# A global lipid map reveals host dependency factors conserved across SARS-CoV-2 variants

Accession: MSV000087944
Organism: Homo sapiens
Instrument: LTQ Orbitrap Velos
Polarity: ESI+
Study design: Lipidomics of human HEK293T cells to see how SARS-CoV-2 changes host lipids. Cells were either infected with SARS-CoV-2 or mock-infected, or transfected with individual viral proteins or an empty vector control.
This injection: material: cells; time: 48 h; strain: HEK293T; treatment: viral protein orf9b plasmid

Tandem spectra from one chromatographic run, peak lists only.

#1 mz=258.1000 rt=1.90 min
172.9580   1.49
206.0983   1.45
254.9657   1.44
258.0970   100.00

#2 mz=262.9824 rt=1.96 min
105.0475   100.00
137.1459   10.05
165.0747   26.46
177.1838   40.45
181.0038   30.37
203.0448   33.64
217.2527   26.25
235.2620   23.07
244.3031   18.31
246.2806   11.36

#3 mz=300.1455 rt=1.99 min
141.1458   15.76
217.1691   10.81
225.1571   6.15
238.2355   11.21
239.1806   9.78
256.2550   14.65
265.1871   11.17
269.2561   27.71
282.2911   66.02
283.2687   100.00

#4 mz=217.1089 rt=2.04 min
85.0585   5.47
110.9735   9.19
129.0860   15.31
133.1293   4.35
155.0609   56.84
156.9396   5.74
158.0858   5.58
172.9975   100.00
176.1541   7.72
199.1415   100.00

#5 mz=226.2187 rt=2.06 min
88.0843   12.01
112.1485   11.50
136.1689   20.30
150.1156   100.00
156.0110   17.68
167.1815   52.25
180.1885   20.02
193.1982   30.32
208.1387   17.54
209.0806   71.48

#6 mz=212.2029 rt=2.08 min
141.9446   42.38
170.1384   7.50
178.1909   9.11
195.1757   100.00

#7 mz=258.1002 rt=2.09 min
117.0266   1.92
127.1332   1.74
163.0125   1.73
200.2237   1.79
229.9379   1.78
238.8670   1.56
252.2930   1.85
258.0967   100.00

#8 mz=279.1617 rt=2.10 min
201.2241   32.54
203.1804   35.74
220.9721   100.00
222.2513   36.94

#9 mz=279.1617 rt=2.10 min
119.0742   6.86
149.1133   68.26
167.1338   19.42
195.2180   6.92
205.0334   100.00
220.2170   9.01
221.2225   20.42
233.1557   6.82
243.2568   12.90
261.0687   38.31

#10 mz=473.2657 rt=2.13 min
339.0161   29.22
357.3587   31.01
389.0170   22.95
390.9537   43.41
402.1938   100.00
413.1158   19.15
429.3150   19.81
438.2735   22.49
455.3457   32.06
456.2067   41.75

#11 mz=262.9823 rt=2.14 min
105.0016   66.16
125.1394   7.48
137.1286   11.15
149.0692   9.87
164.9751   25.51
181.1122   4.73
217.2325   19.91
245.2586   100.00

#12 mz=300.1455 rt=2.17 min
99.1060   13.39
128.0442   11.10
199.1354   25.73
225.0283   30.57
227.9689   18.31
237.2154   8.94
238.1392   14.50
241.2056   14.16
265.0853   15.14
283.3094   100.00

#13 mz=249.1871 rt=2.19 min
118.1418   9.81
133.1357   6.65
160.1550   21.64
161.1945   57.91
165.1853   11.05
176.1369   100.00
179.2017   5.40
221.2246   6.35
231.1956   6.53
231.8091   7.38

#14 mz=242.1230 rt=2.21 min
111.1453   16.15
126.0334   9.52
136.1710   12.04
167.2191   11.88
183.2316   6.80
185.2046   5.95
214.2410   22.35
223.1854   7.40
224.1923   100.00
225.1304   63.72

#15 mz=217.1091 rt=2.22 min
72.0859   4.31
110.9877   5.38
130.0543   4.89
143.1150   5.63
155.1648   37.26
173.1461   55.47
199.2104   100.00

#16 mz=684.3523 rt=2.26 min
429.1709   14.09
520.3235   7.88
610.2780   4.49
625.6764   11.10
626.3320   100.00
639.3193   17.75

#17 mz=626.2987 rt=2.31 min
184.0612   5.78
270.1569   17.82
296.1188   21.25
401.2438   10.94
519.3177   14.70
520.2908   100.00
564.2946   17.88
567.2630   11.57
581.2147   10.57

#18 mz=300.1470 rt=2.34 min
282.2203   11.37
283.1651   100.00

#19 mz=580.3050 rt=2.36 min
518.2161   4.96
521.4130   5.14
522.3255   100.00
535.3680   12.45
562.3564   15.43
563.3582   6.41

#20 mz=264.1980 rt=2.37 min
91.0589   42.48
172.2238   32.50
204.0283   4.86
219.7744   5.84
228.1447   17.48
234.1813   5.59
246.2812   100.00
247.2185   29.05

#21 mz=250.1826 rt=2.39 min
91.0656   80.47
118.1382   18.99
138.1764   23.93
158.1973   100.00
161.1863   17.74
162.1926   26.39
176.1832   27.03
177.1784   20.91
232.2068   18.93
233.1242   34.96

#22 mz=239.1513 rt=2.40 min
89.0334   41.26
133.0619   100.00
151.1743   11.46
177.1529   30.22
195.0869   5.94
221.1283   13.23

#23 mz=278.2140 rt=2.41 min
98.0619   13.02
136.0888   17.27
152.1213   17.80
158.1770   15.38
218.1601   22.78
219.8770   10.66
234.8133   11.35
255.0550   10.64
260.3018   100.00
261.2228   24.58

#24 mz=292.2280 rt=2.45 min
148.1172   14.32
151.1410   31.10
153.1684   15.19
157.0200   61.52
184.2359   14.92
209.2203   21.37
212.0766   19.93
232.2615   20.58
234.2055   33.15
274.2620   100.00

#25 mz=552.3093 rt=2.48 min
270.2071   12.71
401.2601   25.07
494.3344   100.00
507.4027   5.81
520.3279   7.48

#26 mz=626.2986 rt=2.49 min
270.1293   23.39
296.1509   25.02
401.2644   12.02
519.2271   13.60
520.2559   100.00
564.2974   21.92
566.3964   7.29
567.3503   37.33
568.3281   8.80
581.3284   12.72

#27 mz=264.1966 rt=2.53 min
105.0919   44.36
172.2004   100.00
190.1769   60.69
204.2339   13.94
218.1017   17.04
258.2651   32.91

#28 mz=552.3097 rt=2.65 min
270.1838   14.33
401.2866   22.69
493.4497   7.65
494.3135   100.00
507.2858   4.09
520.2740   7.57

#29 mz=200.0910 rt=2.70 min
108.1319   18.04
140.0087   31.64
143.0252   4.90
159.0516   51.56
167.7988   23.44
182.2216   100.00

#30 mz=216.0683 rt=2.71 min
128.0146   2.04
157.0273   0.75
216.0671   100.00

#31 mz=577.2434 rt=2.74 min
265.1871   54.86
270.8206   31.45
375.2076   29.71
443.3206   36.63
471.2705   30.57
494.9230   33.63
509.1942   60.37
533.3162   30.30
559.3305   99.76
560.4105   100.00

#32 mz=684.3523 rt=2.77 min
429.0894   11.01
520.2117   7.67
625.1647   4.84
626.3188   100.00
639.3684   10.98
666.3442   4.35

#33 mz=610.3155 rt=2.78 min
281.0053   7.94
355.1118   76.03
495.3335   17.31
522.3086   9.09
523.3981   27.69
552.1224   100.00
565.3046   26.54
574.1671   7.63
592.4224   23.93
593.4881   13.60

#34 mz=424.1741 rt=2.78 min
106.0653   13.79
107.0691   4.47
153.9915   1.82
163.9527   1.45
167.0916   1.41
180.9949   1.54
266.2921   1.54
269.1360   1.44
277.1581   1.58
424.1737   100.00

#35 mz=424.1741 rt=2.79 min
200.2194   13.72
254.2359   14.87
330.2530   100.00
331.2897   75.34
364.3321   16.61
371.1856   15.38
405.3518   23.07
406.3517   35.82
410.3809   13.06
414.9858   16.03

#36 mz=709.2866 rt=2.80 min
379.2439   59.69
565.3230   43.27
588.2986   35.58
603.3235   99.07
627.0204   43.84
651.3806   38.71
664.3111   52.07
677.4406   35.58
691.5160   100.00
692.3859   68.19

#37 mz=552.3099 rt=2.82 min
270.1926   27.69
401.2161   21.89
493.2188   4.16
494.3162   100.00
507.2451   7.02
520.3516   12.37

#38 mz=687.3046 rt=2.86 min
225.0878   17.40
238.1001   29.49
269.0422   4.14
331.0936   49.12
357.2285   10.06
462.3706   8.21
555.3269   19.54
581.2962   100.00
625.3916   43.92
669.4456   4.69

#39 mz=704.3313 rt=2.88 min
184.1138   44.19
598.1693   53.71
610.4117   41.04
623.1404   66.75
646.3538   77.88
651.3911   41.94
659.8580   45.02
672.9803   86.96
686.3744   100.00
687.9762   48.80

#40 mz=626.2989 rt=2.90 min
270.1010   23.06
296.1114   22.90
401.1812   8.00
519.2286   13.27
520.2266   100.00
564.1678   23.19
567.3730   5.26
581.2543   11.72

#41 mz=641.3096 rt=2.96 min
535.4529   20.79
552.3914   7.96
555.3551   8.31
581.3358   24.71
582.3534   22.12
583.3746   100.00
596.4573   8.73
597.3098   11.94
609.4242   11.87
623.4472   28.05

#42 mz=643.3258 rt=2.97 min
195.0939   27.56
213.0941   34.33
437.3740   33.25
522.3204   50.29
561.2108   40.33
562.7277   27.56
580.0703   31.59
583.2698   38.06
612.7393   31.13
625.4197   100.00

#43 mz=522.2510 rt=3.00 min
270.1490   100.00
271.2100   4.34
296.1035   17.18
340.2049   4.52
358.1397   7.39
401.1881   29.66
433.2031   31.69
449.1816   4.25
477.1969   54.69
494.2390   12.25

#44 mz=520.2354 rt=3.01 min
270.1581   100.00
296.1353   30.13
401.3203   4.33
431.2112   46.97
475.2631   11.13
502.5091   13.00
503.4412   5.40

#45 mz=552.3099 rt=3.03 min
106.0654   55.71
132.0449   11.44
164.0717   13.89
270.1611   43.58
296.1410   61.82
370.1580   16.21
401.1984   100.00
405.2094   37.65
449.1985   40.99
552.3061   28.39

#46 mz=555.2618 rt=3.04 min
106.0653   100.00
107.0705   20.86
132.0448   19.37
199.1234   58.54
225.1028   59.33
238.1082   9.74
269.1290   16.91
295.1070   6.45
449.1975   24.66
467.2088   7.33

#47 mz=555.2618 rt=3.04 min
132.0080   4.77
225.0856   12.98
238.1078   54.05
331.2031   36.94
357.2227   5.91
462.2766   100.00

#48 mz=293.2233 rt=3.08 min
101.0821   100.00
149.1888   6.25
158.9844   11.11
211.2136   10.20
217.1624   9.03
219.1372   7.54
232.2308   6.02
233.2305   5.08
237.2325   13.23
275.2319   39.48

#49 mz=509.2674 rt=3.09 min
106.0652   100.00
132.0448   14.47
134.0603   49.71
164.0709   60.69
225.1014   16.94
227.1176   17.42
324.1342   6.78
329.1857   7.55
358.1540   7.32
477.1906   11.01

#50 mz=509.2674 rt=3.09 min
164.1175   35.11
227.0330   80.52
257.1521   100.00
358.3007   39.60
449.2756   14.00
451.2418   27.54
464.2488   23.23
477.2982   58.69
491.3401   52.15
492.3647   19.52

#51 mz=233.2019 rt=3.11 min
107.0713   47.22
144.1068   32.62
149.0774   6.26
151.1286   38.21
170.0693   8.50
173.0082   18.59
176.0865   18.63
188.0727   12.32
191.1676   7.30
215.0615   100.00

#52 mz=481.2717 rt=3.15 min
106.0652   100.00
164.0711   36.82
199.1236   26.00
313.1448   5.12
328.0690   5.13
348.7684   4.98
388.6829   4.85
423.2190   14.37
440.2216   4.77
473.1927   4.78

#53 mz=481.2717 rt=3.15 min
199.0957   23.95
313.1480   10.01
388.1315   100.00
423.2491   24.48
463.3152   11.02
464.2244   5.21

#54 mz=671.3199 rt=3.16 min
238.0704   10.60
477.2514   7.11
573.5164   10.86
589.1384   8.29
613.3334   100.00
625.3370   8.73
633.9507   11.31
639.3301   6.93
653.1380   38.48
654.1901   7.89

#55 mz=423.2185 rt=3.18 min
106.0596   15.16
199.1536   16.06
330.2005   100.00

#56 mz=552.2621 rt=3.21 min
270.1899   100.00
296.1669   15.11
401.2605   13.00
463.3071   15.50
494.3582   12.27
507.2742   15.05
520.3311   43.92

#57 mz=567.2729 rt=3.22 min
438.0564   69.34
494.3516   43.65
503.4539   25.22
509.2897   100.00
522.3372   49.10
523.3062   40.33
527.2015   27.47
549.1912   92.09
549.8344   22.05
550.5120   25.29

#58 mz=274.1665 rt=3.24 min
116.0611   45.92
138.1167   40.58
147.1382   4.99
172.1364   100.00
196.2119   7.75
216.0269   22.63
232.2500   9.28
257.1467   26.44

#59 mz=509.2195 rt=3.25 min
106.0026   17.22
134.1065   17.32
164.0966   25.54
227.0701   86.08
257.1222   100.00
358.1738   28.52
477.1830   78.08
481.2976   10.16
491.2736   8.66
492.2708   5.36

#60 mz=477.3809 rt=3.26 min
102.0837   100.00
225.1807   11.51
376.2347   8.86
459.3258   17.61

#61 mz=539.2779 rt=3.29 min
164.1956   9.20
257.0801   23.52
283.0946   10.03
427.3000   7.81
479.2270   76.42
481.2704   100.00
506.3955   9.95
507.3341   7.84
521.4302   23.99
522.2720   8.69

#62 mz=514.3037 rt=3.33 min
455.4492   5.10
456.3268   100.00
468.4301   4.52
495.5252   13.54
496.4713   17.63
497.4582   12.85

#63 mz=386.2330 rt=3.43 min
251.2749   23.39
260.2031   20.45
280.2093   25.02
294.3367   34.84
299.2409   17.83
324.2268   17.15
326.2813   18.02
350.3286   20.46
368.3993   100.00
369.3645   34.11

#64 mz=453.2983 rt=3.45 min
209.2245   14.11
270.1985   8.12
371.1791   5.99
393.1879   4.47
395.2543   100.00
421.5104   4.43
435.0664   18.99
444.3442   5.65

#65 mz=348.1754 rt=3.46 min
136.1601   6.77
194.0606   100.00
226.0771   8.37
228.2522   5.22
263.0289   8.40
286.3509   15.53
302.3098   9.09
325.2375   7.01
329.0771   6.15
330.3152   22.55

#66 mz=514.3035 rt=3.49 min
331.2808   7.44
429.4237   4.45
455.3486   7.12
456.2980   100.00
457.2692   6.69
468.2857   9.76
479.3299   6.16
495.5429   10.16
496.4794   13.94
497.4123   9.53

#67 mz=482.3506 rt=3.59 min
200.2456   4.04
270.2269   5.59
389.2350   12.85
395.2590   100.00
395.8964   5.58
424.3831   7.43
464.3676   15.75
465.4157   8.70

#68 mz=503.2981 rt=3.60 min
264.2982   11.90
280.3342   6.60
410.3261   8.59
420.3983   7.52
421.1061   12.41
445.0262   11.62
447.5051   8.39
485.3543   46.36
486.3711   100.00
494.4701   11.05

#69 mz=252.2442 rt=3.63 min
59.0058   8.00
125.0655   27.86
151.9571   14.70
192.2483   5.33
204.1104   4.61
207.1813   100.00
212.2681   12.43
216.2669   6.30
223.9927   8.03
225.1743   10.42

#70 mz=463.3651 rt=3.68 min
376.2397   100.00
395.2316   38.31
403.1679   4.89
405.3259   8.29
445.3273   21.67
446.2790   40.41

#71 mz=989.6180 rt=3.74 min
457.4974   52.47
685.4338   42.77
791.5215   39.67
907.1738   44.24
912.9895   37.84
913.6541   100.00
931.2485   53.83
931.8688   59.49
958.6115   75.48
971.7194   83.61

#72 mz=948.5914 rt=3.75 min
685.5518   6.16
890.5620   4.34
913.5197   100.00
930.1710   15.03
931.5006   87.55

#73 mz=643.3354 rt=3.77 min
425.1693   42.52
426.2470   100.00
438.1779   47.69
525.2678   39.30
532.3272   53.13
583.4262   35.90
585.2607   63.59
597.1661   42.04
624.5053   46.32
625.4865   98.05

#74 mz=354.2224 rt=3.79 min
103.1173   20.70
118.0744   18.90
200.2232   100.00
226.2564   14.06
228.2762   10.03
272.1547   75.29
319.3764   33.64
322.2162   10.36
336.2313   36.28
337.2730   13.17

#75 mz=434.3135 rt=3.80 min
323.1334   4.05
376.3278   100.00
390.2805   4.15
416.3141   15.70
417.2630   13.51

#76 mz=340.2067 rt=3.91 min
178.1251   7.19
194.0975   100.00
238.0766   4.58
263.2783   5.64
270.2723   6.66
281.2865   7.75
299.0949   8.14
309.2761   52.10
322.3922   29.39
323.3217   19.47

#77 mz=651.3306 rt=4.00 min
549.2985   22.50
569.2728   15.98
578.2811   13.38
591.3869   28.42
592.3347   100.00
593.3773   99.32
618.9607   31.25
633.5118   21.84
634.4127   16.58
639.7762   16.87

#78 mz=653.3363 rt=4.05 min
275.1839   13.78
518.0641   6.60
519.3741   100.00
559.4003   52.98
593.3481   29.27
594.3647   18.58
595.3696   9.28
620.6267   6.95
626.4717   7.39
635.6284   11.08

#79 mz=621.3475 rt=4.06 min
402.1976   20.43
403.2186   17.11
451.2039   6.17
494.2371   6.49
495.3102   31.20
496.2497   63.43
521.2819   6.02
522.2316   10.89
575.4167   21.24
576.2770   100.00

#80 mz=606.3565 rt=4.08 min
423.3251   7.57
455.2615   11.32
481.2554   23.67
495.4061   5.66
548.2900   100.00

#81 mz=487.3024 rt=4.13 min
310.1950   26.44
327.3116   68.41
330.1196   47.05
346.3151   45.58
349.3783   34.06
371.3163   60.40
389.1743   28.91
399.4713   77.54
429.2926   69.04
469.1788   100.00

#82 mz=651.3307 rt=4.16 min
331.1091   7.44
525.3721   10.21
526.3364   6.95
583.4783   7.83
592.4843   27.51
593.4263   100.00
632.8054   22.29
633.6328   21.03
634.4848   10.93
638.6179   15.76

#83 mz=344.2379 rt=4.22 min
200.1035   14.56
252.3130   30.22
262.1759   9.78
264.2323   8.40
282.2140   100.00
283.2708   82.52
326.3282   22.57
327.2916   12.93

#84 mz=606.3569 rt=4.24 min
423.3102   10.07
455.2768   20.50
481.2398   41.19
495.2816   6.34
548.2324   100.00
548.9048   4.50

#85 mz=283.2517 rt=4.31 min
89.0705   15.97
133.1612   19.34
177.1495   49.05
195.2157   17.00
209.2302   63.77
213.2268   13.59
221.1855   14.44
223.1806   12.66
265.2420   100.00
266.1108   12.89

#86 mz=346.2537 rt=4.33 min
90.9501   4.91
118.0718   12.21
119.1572   31.74
200.1986   51.71
214.1556   5.01
284.2502   100.00
285.3399   57.08
328.3617   22.95

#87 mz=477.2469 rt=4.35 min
225.1555   56.93
322.2177   24.93
395.3123   30.62
397.2292   32.69
417.0363   100.00
418.4865   29.30
419.2864   23.89
459.3759   98.00
460.3746   44.12
468.4232   29.42

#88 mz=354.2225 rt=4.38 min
103.0475   33.11
194.1205   47.56
200.2395   20.62
226.1595   20.09
228.2620   89.11
296.3145   32.30
309.3320   24.38
319.2964   70.56
336.3665   100.00
337.3786   21.39

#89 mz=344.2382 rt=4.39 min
207.1632   11.32
239.1332   10.90
264.2531   19.40
282.3545   50.88
283.2440   69.63
284.3431   11.30
285.3306   19.69
326.2246   47.63
327.2014   100.00
334.8571   11.97

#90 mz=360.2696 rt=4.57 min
128.0959   8.14
200.1161   100.00
212.2475   8.25
214.0363   46.61
268.1524   14.22
278.1640   18.29
306.8033   10.00
319.2515   54.00
342.3296   37.11
343.4151   18.33

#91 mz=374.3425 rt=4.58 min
207.2418   8.53
275.0960   6.88
282.2877   100.00
313.2946   9.36
333.2437   9.65
336.2074   9.55
356.3102   18.59
357.2354   11.50
358.3692   7.70
364.8062   7.24

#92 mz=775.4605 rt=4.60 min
184.1054   96.39
659.3057   26.51
685.6310   24.21
689.9947   41.60
691.2787   37.26
717.2874   41.06
730.2339   83.30
756.5327   32.45
757.4830   47.78
758.3163   100.00

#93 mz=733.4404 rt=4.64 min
184.0550   53.47
647.4777   25.34
651.2106   49.78
657.2573   25.17
673.2212   98.63
674.3232   39.23
675.4186   36.11
715.1632   100.00
716.3891   75.63
721.2872   31.15

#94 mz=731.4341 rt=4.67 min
331.1688   31.49
544.4275   28.98
567.9276   31.79
596.3861   35.45
673.4492   71.39
687.7559   28.15
691.2735   28.34
714.5542   28.76
721.6301   29.57
731.4404   100.00

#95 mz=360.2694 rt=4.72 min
118.0634   15.06
192.1656   10.08
193.0367   7.04
200.1017   100.00
214.1499   29.57
278.2802   58.15
314.3524   6.40
319.2095   16.26
332.3004   8.11
342.3664   14.33

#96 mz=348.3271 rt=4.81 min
91.0637   92.04
238.2970   97.80
241.0269   13.98
247.2525   13.67
249.2759   13.78
254.2453   51.81
264.1309   10.14
316.7955   10.43
330.3481   100.00
331.2191   17.92

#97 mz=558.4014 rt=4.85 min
286.2633   30.18
320.3053   32.23
374.7082   31.64
408.3335   29.52
457.3804   89.01
476.3021   28.17
514.3564   28.74
522.4413   23.10
540.5972   46.78
541.5837   100.00

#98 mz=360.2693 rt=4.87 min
118.1485   17.63
135.1432   44.80
165.1011   14.29
200.2010   90.77
214.2744   22.01
278.3052   100.00
311.3149   31.52
319.2662   31.88
342.2736   33.86
343.2466   19.58

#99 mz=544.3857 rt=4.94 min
219.1412   7.10
270.1823   15.93
336.6817   6.95
387.3621   9.33
457.2042   100.00
470.4292   8.03
499.2868   9.52
516.4340   5.17
526.2828   17.27
527.3947   14.17

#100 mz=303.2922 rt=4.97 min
105.0337   14.44
105.0701   4.00
225.0915   5.34
240.2331   14.29
241.2364   29.81
242.2395   100.00
303.2916   42.70

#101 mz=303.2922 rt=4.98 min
240.3112   17.09
241.2697   100.00
242.2675   23.67

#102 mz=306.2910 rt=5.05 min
125.0821   91.41
145.1727   53.12
161.1027   25.78
243.2952   88.82
246.1246   27.32
248.9602   39.06
264.2179   16.71
274.1399   18.10
288.3523   87.01
289.3538   100.00

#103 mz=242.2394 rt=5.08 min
81.0324   6.59
123.1055   17.47
130.1273   7.19
149.0622   4.60
184.1729   100.00

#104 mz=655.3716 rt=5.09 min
325.1883   30.10
338.9949   85.30
445.0923   96.97
459.0527   100.00
469.7004   29.47
574.3552   25.56
595.2715   33.37
597.2828   59.52
637.2708   43.38
638.2512   24.49

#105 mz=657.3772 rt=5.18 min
340.2776   13.04
341.2336   28.15
353.1741   15.54
355.2281   18.74
446.1124   12.65
460.2290   16.59
558.3231   100.00
597.2719   72.90
598.3569   61.08
599.3453   68.65

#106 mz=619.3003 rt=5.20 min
370.2047   56.34
376.8947   55.68
537.3405   44.15
573.4930   54.32
574.2394   61.94
575.3491   35.83
576.4437   36.30
600.2225   41.92
601.3268   100.00
602.2859   44.35

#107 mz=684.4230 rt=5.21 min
429.1391   100.00
553.3073   15.11
559.6287   15.58
597.3729   73.14
599.2184   13.12
602.0348   10.14
614.9543   13.83
624.3165   10.94
626.3425   13.90
666.4970   32.37

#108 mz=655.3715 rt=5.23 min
339.2575   52.20
439.3530   15.26
459.1581   100.00
460.0538   26.03
467.4420   16.87
493.2598   13.94
517.5408   19.60
597.2651   56.98
638.2458   30.13
643.7664   29.39

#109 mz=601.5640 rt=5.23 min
301.3435   78.12
469.4054   23.69
501.2747   30.22
502.4274   28.05
519.3304   24.89
523.3221   23.43
555.1713   31.40
556.3100   23.79
583.2711   95.70
584.4084   100.00

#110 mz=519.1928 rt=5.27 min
176.0706   1.49
280.2638   1.42
283.0367   6.85
295.1089   3.01
365.1146   20.07
366.1179   2.02
384.4388   1.23
437.1150   12.17
438.1175   1.68
519.1938   100.00

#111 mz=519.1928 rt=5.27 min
280.3064   28.93
295.2144   31.47
365.2028   80.37
437.1494   32.52
450.2119   30.57
459.3366   39.38
461.2875   28.93
475.1327   26.76
500.6907   100.00
501.5333   87.89

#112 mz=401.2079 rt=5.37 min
234.2024   36.74
267.1044   17.83
270.2131   20.89
296.2441   15.39
301.3061   22.46
343.2719   16.86
347.8462   22.47
365.1668   36.08
383.3481   100.00
384.3991   25.10

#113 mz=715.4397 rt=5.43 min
310.1055   28.56
459.1602   76.90
519.1780   57.32
590.1457   35.86
633.3022   62.86
676.4971   39.64
677.5983   41.30
679.9745   32.84
697.4050   100.00
698.0376   90.41

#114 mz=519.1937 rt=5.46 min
234.1442   35.96
295.1284   16.69
365.0899   32.96
437.1267   100.00
438.2491   27.71
459.0226   15.01
461.2621   22.69
500.3577   20.34
501.3620   35.86
502.2238   14.76

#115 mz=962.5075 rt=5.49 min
742.0858   32.84
748.6160   32.66
780.1826   25.75
816.4090   39.48
846.7551   29.55
864.5502   43.64
904.4133   22.85
906.0262   30.63
936.3015   31.95
944.5942   100.00

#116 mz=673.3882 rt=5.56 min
423.2561   26.73
449.2083   7.79
455.2742   34.91
547.4667   10.06
548.3328   100.00
574.3010   69.92

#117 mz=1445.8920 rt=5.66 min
457.3940   53.43
473.4765   53.36
667.9293   56.31
685.4148   87.08
813.4369   92.69
1338.8535   85.23
1339.8997   47.97
1351.6975   51.66
1408.8079   53.51
1427.7535   100.00

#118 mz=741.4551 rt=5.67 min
240.2415   36.94
526.9904   49.06
637.9426   40.01
651.7240   45.96
656.4037   53.92
659.2323   79.01
683.4525   100.00
696.8871   55.95
705.4422   38.00
723.5062   76.69
